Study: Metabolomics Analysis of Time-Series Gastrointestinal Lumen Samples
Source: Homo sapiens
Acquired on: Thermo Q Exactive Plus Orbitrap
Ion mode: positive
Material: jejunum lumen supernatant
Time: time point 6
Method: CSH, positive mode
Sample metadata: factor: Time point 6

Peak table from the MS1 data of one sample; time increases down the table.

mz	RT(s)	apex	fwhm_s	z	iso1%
372.048	754	1.8e5	8	-	-
156.139	754	1.7e5	4	-	-
141.139	754	1.4e5	2	-	-
218.921	755	4.0e5	49	-	-
336.252	755	3.0e5	18	1	17
140.998	755	1.4e5	5	-	-
462.875	755	1.2e5	3	-	-
155.155	755	1.7e5	8	-	-
158.020	755	1.4e5	6	-	-
802.814	755	1.2e5	4	-	-
297.291	756	3.2e5	51	-	-
237.077	756	2.6e5	11	-	-
214.113	756	2.3e5	10	-	-
369.351	756	1.8e5	3	-	-
287.180	756	1.7e5	2	-	-
316.215	756	1.2e5	13	-	-
466.382	756	1.2e5	4	-	-
422.884	757	2.6e5	18	-	-
682.808	757	1.9e5	7	-	-
256.264	757	1.3e5	2	-	-
142.004	757	4.8e5	5	-	-
212.075	757	4.5e5	59	-	-
160.015	757	1.8e5	12	-	-
258.128	757	1.1e5	15	-	-
458.422	758	1.8e5	5	-	-
334.237	758	1.5e5	3	-	-
123.099	758	1.5e5	44	-	-
415.274	758	2.2e5	17	-	-
213.192	758	2.0e5	28	-	-
490.871	758	1.8e5	8	-	-
196.160	758	1.5e5	5	-	-
558.859	758	1.4e5	9	-	-
372.321	758	1.2e5	2	-	-
666.838	758	1.2e5	4	-	-
181.171	758	2.1e5	26	-	-
130.165	758	1.8e5	4	-	-
161.007	758	1.6e5	2	-	-
614.821	758	1.6e5	5	-	-
447.906	758	1.2e5	5	-	-
548.830	759	1.4e5	3	-	-
223.217	759	1.4e5	3	-	-
159.027	759	1.3e5	19	-	-
130.186	759	1.3e5	4	-	-
598.850	759	3.1e5	17	-	-
214.958	759	1.9e5	3	-	-
302.199	759	1.4e5	2	-	-
750.796	759	1.4e5	5	-	-
752.794	759	1.2e5	7	-	-
160.032	759	1.2e5	5	-	-
158.064	759	1.1e5	24	-	-
227.207	760	4.5e5	36	-	-
449.339	760	4.0e5	14	1	33
818.785	760	1.5e5	3	-	-
379.918	760	1.3e5	7	-	-
734.825	760	1.2e5	4	-	-
692.838	760	4.3e5	9	-	-
556.862	760	3.7e5	17	-	-
318.242	760	2.3e5	16	-	-
694.834	760	1.3e5	2	-	-
626.847	760	1.1e5	3	-	-
153.139	761	5.2e5	51	-	-
760.825	761	3.4e5	5	-	-
624.850	761	3.1e5	10	-	-
828.813	761	2.9e5	4	-	-
786.836	761	1.8e5	2	-	-
718.846	761	1.6e5	3	-	-
762.823	761	1.4e5	2	-	-
132.139	761	1.3e5	4	-	-
922.809	761	1.2e5	2	-	-
126.111	761	1.0e5	20	-	-
234.116	761	9.8e4	5	-	-
217.105	761	4.6e5	6	-	-
880.828	761	2.5e5	3	-	-
689.867	761	2.4e5	1	-	-
948.818	761	2.3e5	3	-	-
194.129	761	2.0e5	2	-	-
896.801	761	1.8e5	2	-	-
697.852	761	1.7e5	1	-	-
663.858	761	1.5e5	2	-	-
261.132	761	1.0e5	2	-	-
429.242	762	4.6e5	3	1	32
173.079	762	3.4e5	13	-	-
600.885	762	2.7e5	2	-	-
178.123	762	2.5e5	2	-	-
812.840	762	2.3e5	2	-	-
655.873	762	2.1e5	1	-	-
1016.804	762	1.8e5	2	-	-
833.828	762	1.6e5	1	-	-
710.856	762	1.4e5	2	-	-
247.167	762	1.2e5	2	-	-
378.902	762	1.2e5	2	-	-
446.889	762	1.0e5	4	-	-
220.168	762	2.2e5	2	-	-
218.152	762	2.1e5	6	-	-
215.106	762	1.3e5	9	-	-
242.927	762	1.1e5	2	-	-
152.071	762	1.1e5	3	-	-
420.970	763	5.2e5	3	-	-
187.058	763	5.0e5	3	-	-
556.946	763	4.7e5	2	-	-
624.934	763	3.6e5	2	-	-
760.908	763	2.6e5	3	-	-
138.128	763	2.4e5	11	-	-
214.116	763	1.4e5	10	-	-
238.069	763	9.1e4	4	-	-
128.954	763	5.2e5	2	-	-
672.856	763	2.2e5	3	-	-
666.921	763	1.9e5	2	-	-
334.933	763	1.0e5	2	-	-
172.207	764	4.8e5	2	-	-
264.930	764	4.4e5	2	-	-
400.905	764	3.8e5	2	-	-
468.893	764	3.5e5	3	-	-
332.917	764	2.3e5	2	-	-
808.831	764	1.8e5	2	-	-
214.036	764	5.3e5	4	-	-
258.151	764	1.9e5	9	-	-
274.275	764	1.8e5	4	-	-
876.818	764	1.3e5	3	-	-
744.855	764	4.1e5	3	-	-
854.831	764	1.7e5	4	-	-
812.843	764	1.4e5	2	-	-
990.804	764	9.3e4	3	-	-
157.992	764	8.6e4	4	-	-
676.867	765	3.9e5	4	-	-
488.875	765	2.1e5	6	-	-
786.843	765	1.7e5	2	-	-
844.799	765	9.4e4	3	-	-
922.819	765	8.9e4	3	-	-
896.813	765	8.6e4	2	-	-
420.887	765	2.4e5	8	-	-
140.069	765	2.4e5	7	-	-
214.068	765	1.8e5	4	-	-
186.223	765	1.8e5	4	-	-
156.043	765	1.6e5	5	-	-
598.851	765	1.5e5	5	-	-
718.853	765	1.4e5	3	-	-
802.815	765	8.1e4	3	-	-
196.222	766	9.5e4	4	-	-
140.998	766	9.4e4	7	-	-
422.883	766	8.1e4	5	-	-
252.047	766	3.0e5	15	-	-
602.862	766	1.9e5	9	-	-
260.152	766	9.2e4	6	-	-
534.875	767	2.2e5	12	-	-
738.838	767	1.0e5	4	-	-
780.826	767	8.6e4	2	-	-
164.921	767	1.4e5	8	-	-
670.850	767	1.0e5	5	-	-
712.838	767	9.7e4	3	-	-
618.835	768	8.1e4	4	-	-
214.150	769	5.0e5	9	-	-
482.859	769	9.8e4	3	-	-
560.874	769	8.8e4	6	-	-
466.887	770	1.9e5	13	-	-
164.931	770	9.5e4	3	-	-
214.064	771	1.2e5	3	-	-
198.178	771	1.8e5	4	-	-
492.886	772	1.5e5	11	-	-
440.871	772	8.5e4	7	-	-
214.953	774	8.2e4	2	-	-
214.068	775	1.4e5	1	-	-
164.137	778	8.7e4	3	-	-
